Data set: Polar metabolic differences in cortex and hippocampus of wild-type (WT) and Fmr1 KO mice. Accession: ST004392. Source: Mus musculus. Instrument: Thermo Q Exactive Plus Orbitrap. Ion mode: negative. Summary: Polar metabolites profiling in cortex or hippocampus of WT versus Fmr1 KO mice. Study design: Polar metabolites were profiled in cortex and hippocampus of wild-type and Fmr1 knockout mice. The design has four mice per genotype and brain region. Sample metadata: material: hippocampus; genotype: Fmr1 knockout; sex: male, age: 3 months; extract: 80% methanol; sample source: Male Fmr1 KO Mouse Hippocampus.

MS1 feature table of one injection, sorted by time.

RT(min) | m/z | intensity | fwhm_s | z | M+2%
2.70 | 96.008 | 5.2e4 | 32 | - | -
2.70 | 204.124 | 4.9e4 | 32 | - | -
2.70 | 127.050 | 4.8e4 | 53 | - | -
2.70 | 98.035 | 3.7e4 | 6 | - | -
2.70 | 156.066 | 3.0e4 | 7 | - | -
2.72 | 111.055 | 8.4e4 | 16 | - | -
2.72 | 78.744 | 5.5e4 | 9 | - | -
2.72 | 158.081 | 5.2e4 | 62 | - | -
2.72 | 135.944 | 4.0e4 | 52 | - | -
2.72 | 126.030 | 3.1e4 | 7 | - | -
2.72 | 273.065 | 3.0e4 | 32 | - | -
2.75 | 164.115 | 5.3e4 | 193 | - | -
2.75 | 78.707 | 5.0e4 | 15 | - | -
2.80 | 156.056 | 4.6e4 | 6 | - | -
2.80 | 191.057 | 4.3e4 | 36 | - | -
2.80 | 177.041 | 3.2e4 | 6 | - | -
2.80 | 188.057 | 3.2e4 | 6 | - | -
2.80 | 178.061 | 3.1e4 | 6 | - | -
2.82 | 723.356 | 6.6e4 | 12 | - | -
2.82 | 719.032 | 3.8e4 | 6 | - | -
2.82 | 78.781 | 3.6e4 | 33 | - | -
2.84 | 125.034 | 2.5e5 | 16 | - | -
2.84 | 123.044 | 1.8e5 | 178 | - | -
2.84 | 101.060 | 1.5e5 | 51 | - | -
2.87 | 137.060 | 3.3e4 | 46 | - | -
2.89 | 710.021 | 5.2e4 | 27 | - | -
2.89 | 621.796 | 4.6e4 | 17 | - | -
2.92 | 143.107 | 3.1e5 | 23 | - | -
2.92 | 132.048 | 1.3e5 | 29 | - | -
2.94 | 819.720 | 8.2e4 | 17 | - | -
2.94 | 153.991 | 5.6e4 | 137 | - | -
2.94 | 621.295 | 4.3e4 | 16 | 1 | -
2.94 | 199.133 | 3.0e4 | 17 | - | -
2.96 | 149.046 | 8.1e4 | 13 | - | -
2.96 | 180.015 | 6.9e4 | 33 | - | -
2.96 | 94.003 | 3.7e4 | 7 | - | -
2.96 | 120.019 | 3.6e4 | 16 | - | -
2.96 | 135.030 | 3.0e4 | 9 | - | -
2.97 | 614.537 | 2.7e5 | 13 | - | -
2.99 | 91.029 | 3.1e5 | 7 | - | -
2.99 | 614.287 | 2.5e5 | 12 | 2 | -
2.99 | 819.385 | 9.5e4 | 14 | 1 | -
2.99 | 820.055 | 7.3e4 | 11 | - | -
2.99 | 621.545 | 6.0e4 | 15 | - | -
2.99 | 133.086 | 4.9e4 | 27 | - | -
3.01 | 241.083 | 8.6e4 | 26 | - | -
3.01 | 122.032 | 4.6e4 | 45 | - | -
3.02 | 615.039 | 9.0e4 | 16 | - | -
3.04 | 190.054 | 1.9e5 | 54 | - | -
3.04 | 136.996 | 3.7e4 | 85 | - | -
3.08 | 133.991 | 1.0e5 | 17 | - | -
3.08 | 142.956 | 5.7e4 | 16 | - | -
3.08 | 610.792 | 5.2e4 | 20 | - | -
3.08 | 162.902 | 3.3e4 | 14 | - | -
3.13 | 91.029 | 3.1e5 | 10 | - | -
3.13 | 120.056 | 2.7e5 | 10 | - | -
3.13 | 218.049 | 7.7e4 | 37 | - | -
3.13 | 150.030 | 4.7e4 | 30 | - | -
3.13 | 245.093 | 4.2e4 | 22 | - | -
3.15 | 805.382 | 7.8e4 | 17 | 3 | -
3.15 | 203.093 | 5.0e4 | 17 | - | -
3.15 | 159.030 | 4.6e4 | 14 | - | -
3.15 | 158.035 | 3.9e4 | 16 | - | -
3.15 | 203.049 | 3.8e4 | 39 | - | -
3.16 | 611.043 | 5.5e4 | 16 | 2 | -
3.18 | 604.035 | 2.4e5 | 17 | 2 | -
3.18 | 117.055 | 2.0e5 | 32 | - | -
3.18 | 186.113 | 5.5e4 | 75 | - | -
3.18 | 611.294 | 4.7e4 | 13 | - | -
3.18 | 806.386 | 3.5e4 | 16 | - | -
3.18 | 170.081 | 3.1e4 | 49 | - | -
3.18 | 603.784 | 2.1e5 | 17 | 2 | -
3.20 | 143.107 | 2.8e5 | 22 | - | -
3.23 | 78.958 | 3.0e4 | 24 | - | -
3.25 | 806.050 | 7.5e4 | 16 | - | -
3.25 | 102.000 | 5.1e4 | 10 | - | -
3.25 | 122.071 | 3.1e4 | 9 | - | -
3.25 | 99.007 | 3.1e4 | 51 | - | -
3.27 | 176.038 | 1.8e5 | 40 | 1 | -
3.27 | 116.927 | 8.6e4 | 191 | - | -
3.30 | 91.029 | 3.4e5 | 6 | - | -
3.30 | 118.040 | 2.0e5 | 10 | - | -
3.30 | 229.038 | 6.2e4 | 23 | 1 | -
3.30 | 108.038 | 4.8e4 | 20 | - | -
3.30 | 135.067 | 3.9e4 | 27 | - | -
3.30 | 928.973 | 3.5e4 | 33 | - | -
3.30 | 172.070 | 3.0e4 | 13 | - | -
3.32 | 128.034 | 1.4e5 | 88 | - | -
3.32 | 113.034 | 7.9e4 | 23 | - | -
3.32 | 158.071 | 6.0e4 | 10 | - | -
3.32 | 604.787 | 5.4e4 | 21 | - | -
3.32 | 135.030 | 3.6e4 | 13 | - | -
3.32 | 176.046 | 3.4e4 | 19 | - | -
3.32 | 148.062 | 3.3e4 | 9 | - | -
3.32 | 152.985 | 3.3e4 | 16 | - | -
3.32 | 211.073 | 3.2e4 | 17 | - | -
3.32 | 204.981 | 3.2e4 | 14 | - | -
3.32 | 78.966 | 3.2e4 | 13 | - | -
3.35 | 188.002 | 4.7e4 | 14 | - | -
3.37 | 204.913 | 3.2e4 | 23 | - | -
3.40 | 198.954 | 6.4e4 | 56 | - | -
3.42 | 210.007 | 6.8e4 | 25 | - | -
3.42 | 124.990 | 6.0e4 | 20 | - | -
3.42 | 258.921 | 4.6e4 | 59 | - | -
3.42 | 218.996 | 3.1e4 | 13 | - | -
3.44 | 182.988 | 5.7e4 | 134 | - | -
3.47 | 91.029 | 3.3e5 | 10 | - | -
3.47 | 111.019 | 1.9e5 | 13 | - | -
3.47 | 96.055 | 8.6e4 | 7 | - | -
3.47 | 116.024 | 7.3e4 | 20 | - | -
3.47 | 214.073 | 5.7e4 | 35 | - | -
3.47 | 174.066 | 5.4e4 | 35 | - | -
3.47 | 164.046 | 5.2e4 | 26 | - | -
3.47 | 146.054 | 4.7e4 | 6 | - | -
3.47 | 188.057 | 4.6e4 | 7 | - | -
3.47 | 204.088 | 4.6e4 | 9 | - | -
3.47 | 139.050 | 3.8e4 | 6 | - | -
3.47 | 160.062 | 3.8e4 | 6 | - | -
3.47 | 140.045 | 3.6e4 | 6 | - | -
3.47 | 127.050 | 3.6e4 | 19 | - | -
3.47 | 229.084 | 3.5e4 | 6 | - | -
3.47 | 117.045 | 3.2e4 | 19 | - | -
3.47 | 122.966 | 3.0e4 | 35 | - | -
3.47 | 138.030 | 3.0e4 | 6 | - | -
3.54 | 111.019 | 2.4e5 | 4 | - | -
3.54 | 194.905 | 7.3e4 | 84 | - | -
3.57 | 91.029 | 3.3e5 | 13 | - | -
3.57 | 121.028 | 2.8e5 | 10 | - | -
3.57 | 210.078 | 9.0e4 | 6 | - | -
3.57 | 225.089 | 8.8e4 | 3 | - | -
3.57 | 216.089 | 8.8e4 | 16 | - | -
3.57 | 89.013 | 8.1e4 | 6 | - | -
3.57 | 184.062 | 8.1e4 | 32 | - | -
3.57 | 169.051 | 5.2e4 | 4 | - | -
3.57 | 158.035 | 5.1e4 | 4 | - | -
3.57 | 243.100 | 4.8e4 | 3 | - | -
3.57 | 176.082 | 4.8e4 | 4 | - | -
3.57 | 135.066 | 4.3e4 | 13 | - | -
3.57 | 224.094 | 4.3e4 | 3 | - | -
3.57 | 211.073 | 4.2e4 | 13 | - | -
3.57 | 135.030 | 4.0e4 | 13 | - | -
3.57 | 227.104 | 3.9e4 | 62 | - | -
3.57 | 199.062 | 3.8e4 | 22 | - | -
3.57 | 267.100 | 3.7e4 | 4 | - | -
3.57 | 230.104 | 3.6e4 | 4 | - | -
3.57 | 163.075 | 3.2e4 | 7 | - | -
3.59 | 189.131 | 4.5e4 | 251 | - | -
3.61 | 167.979 | 2.7e5 | 17 | - | -
3.64 | 144.110 | 3.8e4 | 22 | - | -
3.64 | 120.019 | 3.4e4 | 9 | - | -
3.64 | 146.054 | 3.0e4 | 6 | - | -
3.66 | 135.049 | 2.9e5 | 7 | - | -
3.66 | 102.000 | 4.3e4 | 12 | - | -
3.66 | 806.049 | 3.3e4 | 9 | - | -
3.66 | 263.044 | 3.0e4 | 7 | - | -
3.66 | 169.974 | 3.0e4 | 9 | - | -
3.69 | 118.040 | 3.0e5 | 10 | - | -
3.69 | 137.035 | 1.6e5 | 39 | - | -
3.69 | 198.078 | 1.4e5 | 10 | - | -
3.69 | 213.089 | 1.1e5 | 10 | - | -
3.69 | 133.040 | 9.8e4 | 7 | - | -
3.69 | 149.046 | 9.5e4 | 26 | - | -
3.69 | 160.051 | 8.9e4 | 10 | - | -
3.69 | 183.067 | 8.4e4 | 10 | - | -
3.69 | 156.056 | 8.4e4 | 9 | - | -
3.69 | 190.073 | 8.2e4 | 9 | - | -
3.69 | 227.067 | 8.2e4 | 23 | - | -
3.69 | 200.093 | 7.7e4 | 10 | - | -
3.69 | 119.024 | 7.5e4 | 16 | - | -
3.69 | 184.062 | 6.7e4 | 9 | - | -
3.69 | 196.062 | 6.5e4 | 9 | - | -
3.69 | 228.089 | 6.2e4 | 7 | - | -
3.69 | 174.078 | 6.1e4 | 16 | - | -
3.69 | 116.024 | 6.0e4 | 7 | - | -
3.69 | 214.073 | 5.7e4 | 7 | - | -
3.69 | 255.100 | 5.1e4 | 3 | - | -
3.69 | 142.040 | 5.0e4 | 9 | - | -
3.69 | 204.088 | 4.7e4 | 7 | - | -
3.69 | 188.057 | 4.5e4 | 10 | - | -
3.69 | 229.084 | 4.4e4 | 3 | - | -
3.69 | 257.115 | 4.2e4 | 4 | - | -
3.69 | 143.035 | 4.2e4 | 6 | - | -
3.69 | 155.035 | 4.0e4 | 9 | - | -
3.69 | 169.051 | 3.8e4 | 6 | - | -
3.69 | 158.035 | 3.8e4 | 7 | - | -
3.69 | 159.030 | 3.6e4 | 6 | - | -
3.69 | 251.105 | 3.5e4 | 33 | - | -
3.69 | 240.089 | 3.4e4 | 3 | - | -
3.69 | 215.093 | 3.4e4 | 7 | - | -
3.69 | 176.082 | 3.3e4 | 7 | - | -
3.69 | 110.043 | 3.1e4 | 10 | - | -
3.69 | 147.055 | 2.9e4 | 6 | - | -
3.71 | 93.044 | 4.8e4 | 39 | - | -
3.73 | 151.006 | 3.6e4 | 16 | - | -
3.73 | 100.984 | 3.4e4 | 38 | - | -
3.76 | 255.089 | 3.3e4 | 26 | - | -
3.78 | 177.022 | 3.6e4 | 19 | - | -
3.78 | 77.968 | 3.0e4 | 52 | - | -
3.81 | 80.964 | 2.4e5 | 17 | - | -
3.81 | 135.986 | 5.9e4 | 17 | - | -
